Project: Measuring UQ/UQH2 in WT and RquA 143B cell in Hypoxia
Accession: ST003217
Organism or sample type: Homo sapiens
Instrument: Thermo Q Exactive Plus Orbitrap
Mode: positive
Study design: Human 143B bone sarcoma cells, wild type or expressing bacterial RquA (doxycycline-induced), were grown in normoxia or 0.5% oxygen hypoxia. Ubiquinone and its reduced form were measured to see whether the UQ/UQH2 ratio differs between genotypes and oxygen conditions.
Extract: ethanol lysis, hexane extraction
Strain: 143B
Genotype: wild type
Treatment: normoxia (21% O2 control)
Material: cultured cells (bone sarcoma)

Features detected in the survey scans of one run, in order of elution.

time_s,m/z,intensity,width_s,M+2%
486,704.563,4.7e4,2,-
486,819.570,4.6e4,38,-
486,816.545,4.4e4,4,-
486,833.571,4.2e4,48,-
486,742.545,4.2e4,7,-
486,798.543,5.4e4,1,-
486,750.537,5.0e4,43,-
486,630.770,4.4e4,12,-
487,798.530,5.2e4,1,-
487,857.742,2.5e5,11,26
487,814.528,5.2e4,3,-
487,924.754,4.9e4,4,-
488,618.639,7.5e4,8,-
488,926.753,5.1e4,5,-
488,617.634,5.8e4,7,-
488,805.573,4.3e4,5,-
488,843.789,4.9e4,5,-
488,842.768,1.8e5,10,-
488,748.556,1.1e5,4,-
488,913.753,6.6e4,20,-
488,617.646,5.8e4,1,-
488,798.540,5.5e4,2,-
491,618.645,6.3e4,2,-
492,626.594,4.3e4,2,-
494,798.531,5.2e4,6,-
494,704.569,4.5e4,3,-
494,834.598,4.3e4,12,-
494,893.681,5.6e4,3,-
495,618.646,7.2e4,1,-
495,704.584,5.1e4,1,-
496,834.684,6.1e4,23,-
496,920.310,2.2e5,10,81
496,941.240,1.5e5,10,85
496,618.643,8.6e4,3,-
496,898.738,8.6e4,23,-
496,804.569,8.5e4,5,-
496,921.729,6.6e4,109,-
496,869.700,6.6e4,49,-
496,767.571,5.7e4,5,-
496,798.529,5.5e4,4,-
